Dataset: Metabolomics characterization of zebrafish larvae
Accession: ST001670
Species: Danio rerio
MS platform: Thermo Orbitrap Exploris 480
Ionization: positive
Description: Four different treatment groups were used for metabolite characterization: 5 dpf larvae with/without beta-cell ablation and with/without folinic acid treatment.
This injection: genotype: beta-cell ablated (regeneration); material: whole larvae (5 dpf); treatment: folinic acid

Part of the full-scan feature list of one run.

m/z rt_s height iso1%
439.353 172 7.0e5 21
360.032 172 7.0e5 -
278.088 172 6.7e5 -
377.059 172 6.6e5 -
556.302 172 6.4e5 24
413.337 172 5.5e5 27
580.361 172 5.3e5 -
448.344 172 4.6e5 43
666.435 172 4.2e5 -
422.327 172 3.8e5 -
377.157 172 3.8e5 -
392.280 172 3.3e5 -
606.376 172 2.9e5 -
596.372 172 2.9e5 -
528.274 172 2.8e5 -
477.333 172 2.5e5 -
594.377 172 2.3e5 -
243.059 172 2.0e5 -
457.363 172 2.0e5 -
420.311 172 2.0e5 -
504.281 172 2.0e5 -
421.273 172 1.9e5 -
480.278 172 1.9e5 -
535.331 172 1.8e5 -
676.418 172 1.8e5 -
366.264 172 1.7e5 -
399.358 172 1.5e5 -
558.319 172 1.5e5 -
413.269 172 1.5e5 -
358.111 172 1.4e5 -
448.153 173 8.0e5 -
226.098 173 7.8e5 13
482.324 173 6.5e5 20
636.315 173 5.8e5 29
556.340 173 5.2e5 26
516.309 173 5.2e5 -
370.295 173 5.1e5 -
489.096 173 4.6e5 -
358.295 173 4.6e5 -
621.304 173 4.3e5 -
546.355 173 4.2e5 -
461.113 173 4.1e5 -
386.326 173 3.8e5 -
256.090 173 3.4e5 -
636.359 173 3.3e5 -
308.070 173 3.3e5 -
508.340 173 3.2e5 -
445.106 173 3.2e5 -
371.327 173 3.2e5 -
385.274 173 3.1e5 -
584.335 173 3.1e5 -
680.386 173 3.1e5 -
433.306 173 2.9e5 -
603.293 173 2.9e5 -
533.326 173 2.9e5 -
142.087 173 2.8e5 -
356.280 173 2.5e5 -
548.306 173 2.4e5 -
344.280 173 2.4e5 -
396.311 173 2.4e5 -
508.221 173 2.4e5 -
399.268 173 2.3e5 -
510.356 173 2.2e5 -
502.293 173 2.1e5 -
808.513 173 1.9e5 61
880.512 173 1.8e5 -
636.388 173 1.7e5 -
645.303 173 1.6e5 -
862.561 173 1.4e5 -
548.370 173 1.4e5 -
508.304 173 1.3e5 -
448.035 173 1.3e5 -
627.293 173 1.3e5 -
230.140 173 1.1e5 -
333.086 174 7.6e5 -
359.258 174 7.2e5 -
590.322 174 5.9e5 41
454.293 174 3.0e5 -
478.293 174 2.7e5 -
524.299 174 2.5e5 -
500.340 174 2.1e5 -
335.189 174 1.8e5 -
79.029 174 1.5e5 -
438.298 174 1.5e5 -
480.345 174 1.4e5 -
573.302 174 1.2e5 -
447.146 174 8.9e5 -
184.073 174 5.1e5 -
630.422 174 3.2e5 43
371.289 174 2.3e5 -
492.308 174 2.2e5 -
360.363 174 2.2e5 -
240.232 174 2.1e5 -
304.300 174 2.1e5 -
268.118 174 2.0e5 -
465.307 174 2.0e5 -
196.097 174 1.8e5 -
592.356 174 1.8e5 -
480.308 174 1.7e5 -
583.323 174 1.6e5 -
